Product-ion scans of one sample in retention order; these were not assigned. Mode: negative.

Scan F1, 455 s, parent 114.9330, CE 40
71.048 : 13
97.930 : 181
114.933 : 999

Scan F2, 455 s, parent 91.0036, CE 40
64.898 : 234
65.013 : 999

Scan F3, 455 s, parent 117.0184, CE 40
71.049 : 49
73.028 : 153
99.925 : 999
100.924 : 59
117.017 : 49

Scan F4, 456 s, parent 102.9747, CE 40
57.033 : 45
58.957 : 14
59.013 : 77
87.924 : 17
102.974 : 999

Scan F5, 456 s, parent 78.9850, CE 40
63.961 : 999
78.985 : 160

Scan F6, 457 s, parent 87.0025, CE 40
87.002 : 999

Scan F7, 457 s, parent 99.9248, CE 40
99.925 : 999
99.955 : 6

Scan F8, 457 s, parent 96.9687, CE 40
78.958 : 999
79.956 : 293

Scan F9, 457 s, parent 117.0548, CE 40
71.049 : 50
73.028 : 136
99.925 : 999
100.924 : 42
117.055 : 58

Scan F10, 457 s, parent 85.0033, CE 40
57.992 : 53
85.003 : 999

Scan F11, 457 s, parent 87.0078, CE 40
87.002 : 999

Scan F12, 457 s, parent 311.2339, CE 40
99.080 : 411
129.091 : 372
168.942 : 357
183.138 : 999
201.113 : 551
277.222 : 379

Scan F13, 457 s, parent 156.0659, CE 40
69.101 : 74
82.065 : 205
111.987 : 76
114.054 : 133
128.107 : 82
156.064 : 999

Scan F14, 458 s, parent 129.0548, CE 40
84.984 : 999
85.029 : 155
96.884 : 66
129.056 : 468

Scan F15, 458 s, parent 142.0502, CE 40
53.801 : 837
76.114 : 842
138.054 : 999

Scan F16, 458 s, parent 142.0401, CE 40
68.190 : 434
68.243 : 390
79.760 : 393
92.748 : 364
100.075 : 999
114.551 : 415
119.615 : 396
129.342 : 453

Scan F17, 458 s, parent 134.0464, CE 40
92.024 : 32
101.932 : 10
107.035 : 149
116.919 : 51
134.046 : 999

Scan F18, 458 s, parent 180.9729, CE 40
92.919 : 206
92.993 : 585
108.021 : 125
109.029 : 130
112.984 : 65
119.049 : 48
135.044 : 67
136.908 : 111
136.982 : 999
137.059 : 44
153.018 : 175
163.038 : 73
166.025 : 59
180.973 : 232

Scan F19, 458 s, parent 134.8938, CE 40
57.049 : 15
92.024 : 232
102.928 : 22
107.035 : 151
117.919 : 36
134.894 : 999

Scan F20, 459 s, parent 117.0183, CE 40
71.049 : 60
73.028 : 170
99.925 : 999
100.924 : 36
117.017 : 42

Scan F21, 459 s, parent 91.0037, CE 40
58.536 : 273
65.013 : 999
69.053 : 226

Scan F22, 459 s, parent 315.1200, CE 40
102.055 : 279
128.035 : 512
142.088 : 220
146.046 : 179
168.066 : 559
188.781 : 156
249.180 : 144
256.119 : 162
271.132 : 163
315.122 : 999

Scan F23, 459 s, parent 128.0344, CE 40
82.029 : 19
128.034 : 999

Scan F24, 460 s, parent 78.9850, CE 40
63.961 : 999
78.985 : 153

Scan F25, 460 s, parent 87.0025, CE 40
58.919 : 6
75.081 : 7
87.002 : 999

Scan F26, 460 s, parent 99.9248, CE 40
99.925 : 999
100.003 : 7

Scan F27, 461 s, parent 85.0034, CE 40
57.992 : 49
85.003 : 999

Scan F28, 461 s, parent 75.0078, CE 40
72.992 : 56
75.008 : 999

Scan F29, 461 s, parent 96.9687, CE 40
78.958 : 999
79.956 : 308

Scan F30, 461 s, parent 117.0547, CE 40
71.049 : 50
73.028 : 147
99.925 : 999
100.924 : 46
117.055 : 65

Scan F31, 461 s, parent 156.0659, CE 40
57.975 : 105
82.065 : 441
131.074 : 101
156.063 : 999

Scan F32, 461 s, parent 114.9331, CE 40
97.930 : 174
114.933 : 999

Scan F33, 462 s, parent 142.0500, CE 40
114.089 : 999

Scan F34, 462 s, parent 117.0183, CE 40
71.049 : 62
73.028 : 165
99.925 : 999
100.924 : 50
117.017 : 37

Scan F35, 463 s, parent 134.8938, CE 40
92.024 : 170
93.033 : 17
99.925 : 33
107.036 : 105
117.918 : 15
134.894 : 999

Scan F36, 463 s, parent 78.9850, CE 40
63.961 : 999
78.985 : 153

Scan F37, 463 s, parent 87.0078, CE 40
72.059 : 999

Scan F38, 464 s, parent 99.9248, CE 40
99.925 : 999
99.955 : 6
100.002 : 6

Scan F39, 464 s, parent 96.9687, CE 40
78.958 : 999
79.956 : 303

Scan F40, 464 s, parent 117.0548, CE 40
71.049 : 65
73.028 : 145
99.925 : 999
100.924 : 46
117.054 : 79

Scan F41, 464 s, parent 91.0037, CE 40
62.128 : 244
65.014 : 999

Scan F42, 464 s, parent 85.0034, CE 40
57.992 : 48
85.003 : 999

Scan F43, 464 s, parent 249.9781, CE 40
87.926 : 316
103.919 : 849
117.000 : 999
160.990 : 637
161.206 : 266
169.098 : 301
217.870 : 523
241.783 : 269

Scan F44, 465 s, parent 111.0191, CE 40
64.018 : 18
66.994 : 18
111.019 : 999

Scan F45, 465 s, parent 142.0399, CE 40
87.923 : 282
100.075 : 999
116.049 : 250
122.105 : 247

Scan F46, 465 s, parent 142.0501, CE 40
100.088 : 999

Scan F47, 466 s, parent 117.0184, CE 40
71.049 : 80
73.028 : 163
99.925 : 999
100.924 : 44
117.017 : 46

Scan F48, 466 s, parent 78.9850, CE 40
63.961 : 999
78.985 : 165

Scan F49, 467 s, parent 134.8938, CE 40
65.013 : 16
92.024 : 243
99.924 : 26
102.928 : 21
107.035 : 134
117.918 : 18
134.893 : 999

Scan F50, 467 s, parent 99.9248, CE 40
99.925 : 999
99.955 : 6
100.002 : 7

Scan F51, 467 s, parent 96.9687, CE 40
78.958 : 999
79.956 : 245

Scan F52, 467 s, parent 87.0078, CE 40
87.002 : 999

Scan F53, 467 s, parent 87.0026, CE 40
87.002 : 999
87.042 : 6

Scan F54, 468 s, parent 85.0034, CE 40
57.992 : 58
85.003 : 999

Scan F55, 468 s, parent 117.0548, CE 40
71.049 : 158
73.028 : 159
99.925 : 999
100.924 : 48
117.055 : 169

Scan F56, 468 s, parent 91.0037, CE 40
59.323 : 294
65.013 : 999
77.437 : 271

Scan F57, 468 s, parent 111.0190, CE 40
78.453 : 19
111.019 : 999

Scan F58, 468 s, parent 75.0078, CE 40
72.992 : 43
75.008 : 999

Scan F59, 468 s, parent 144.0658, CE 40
100.075 : 315
144.064 : 999

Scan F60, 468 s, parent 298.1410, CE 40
59.013 : 127
70.029 : 95
74.023 : 97
82.029 : 77
99.925 : 63
112.039 : 85
130.087 : 237
141.066 : 79
143.118 : 79
167.046 : 167
180.067 : 110
194.118 : 83
254.148 : 236
298.142 : 999

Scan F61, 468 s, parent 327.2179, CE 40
51.061 : 342
99.925 : 413
100.947 : 340
116.071 : 909
117.074 : 521
144.065 : 290
171.102 : 999
210.093 : 362
211.134 : 919
218.826 : 526
229.143 : 450
291.195 : 433
309.204 : 319

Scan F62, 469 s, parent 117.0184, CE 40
71.049 : 169
73.028 : 159
99.925 : 999
100.924 : 60
117.016 : 38

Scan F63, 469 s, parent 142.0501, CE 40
73.808 : 804
114.090 : 999

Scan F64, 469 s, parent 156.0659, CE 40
82.065 : 369
114.054 : 161
128.108 : 130
156.063 : 999

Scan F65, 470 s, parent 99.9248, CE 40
99.925 : 999
99.949 : 9
99.955 : 6

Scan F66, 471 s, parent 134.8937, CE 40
65.013 : 20
92.024 : 189
93.033 : 19
94.084 : 13
99.924 : 34
107.035 : 101
107.049 : 19
134.893 : 999

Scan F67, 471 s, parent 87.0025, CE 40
79.054 : 6
87.002 : 999

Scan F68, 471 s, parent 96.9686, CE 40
78.958 : 999
79.956 : 298

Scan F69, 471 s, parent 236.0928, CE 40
87.924 : 514
88.039 : 808
88.932 : 255
99.924 : 107
101.941 : 168
102.947 : 634
103.919 : 689
106.942 : 200
145.930 : 250
146.937 : 418
147.045 : 132
164.070 : 111
190.926 : 121
236.093 : 999

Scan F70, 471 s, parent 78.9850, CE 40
63.961 : 999
78.985 : 141

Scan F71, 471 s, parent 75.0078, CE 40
72.992 : 44
75.008 : 999

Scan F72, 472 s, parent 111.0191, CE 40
51.016 : 18
64.017 : 18
111.019 : 999

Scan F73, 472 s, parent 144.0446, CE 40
100.076 : 16
144.044 : 999

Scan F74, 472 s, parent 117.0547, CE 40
71.049 : 116
73.028 : 154
99.925 : 999
100.924 : 55
117.055 : 126

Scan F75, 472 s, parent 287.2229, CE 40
59.013 : 25
65.002 : 116
83.013 : 42
99.924 : 20
107.013 : 144
109.028 : 21
116.928 : 20
125.023 : 128
134.039 : 27
135.044 : 969
151.003 : 999
243.028 : 33
259.060 : 79
287.222 : 320

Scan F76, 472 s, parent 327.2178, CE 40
59.013 : 51
77.094 : 47
85.028 : 64
116.071 : 89
117.075 : 64
122.894 : 55
123.943 : 47
171.101 : 162
211.133 : 115
219.011 : 81
327.223 : 999

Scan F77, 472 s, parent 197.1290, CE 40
82.029 : 144
83.024 : 23
88.001 : 20
116.927 : 122
127.049 : 27
129.055 : 39
141.103 : 115
152.893 : 132
153.103 : 37
164.889 : 22
169.099 : 26
169.132 : 26
180.858 : 26
197.129 : 999

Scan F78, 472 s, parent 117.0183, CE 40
71.049 : 98
73.028 : 161
99.925 : 999
100.924 : 44
117.016 : 38

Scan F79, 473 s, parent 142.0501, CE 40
95.981 : 830
99.925 : 850
114.091 : 999

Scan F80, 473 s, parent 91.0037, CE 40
65.013 : 999
76.717 : 224

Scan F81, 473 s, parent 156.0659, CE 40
70.935 : 67
82.065 : 241
99.925 : 95
112.075 : 102
128.108 : 152
156.064 : 999

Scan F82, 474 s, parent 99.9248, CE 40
99.893 : 6
99.925 : 999
99.955 : 7
100.002 : 6

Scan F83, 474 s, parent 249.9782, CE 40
87.924 : 400
100.083 : 250
103.919 : 977
117.000 : 999
160.990 : 484
169.097 : 465
228.981 : 264

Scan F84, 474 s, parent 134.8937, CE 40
92.024 : 156
93.033 : 17
99.924 : 31
107.035 : 79
134.893 : 999

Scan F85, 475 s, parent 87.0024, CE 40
87.002 : 999

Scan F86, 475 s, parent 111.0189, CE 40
74.353 : 17
111.019 : 999

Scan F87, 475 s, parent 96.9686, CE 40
78.958 : 999
79.956 : 272

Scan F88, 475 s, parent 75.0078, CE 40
72.992 : 60
75.008 : 999

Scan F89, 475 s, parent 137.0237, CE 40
92.918 : 57
93.034 : 999
135.010 : 57
137.022 : 867

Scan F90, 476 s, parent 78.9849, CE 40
63.961 : 999
78.985 : 163

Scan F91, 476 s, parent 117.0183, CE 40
71.049 : 63
73.028 : 153
99.925 : 999
100.924 : 46
117.016 : 46
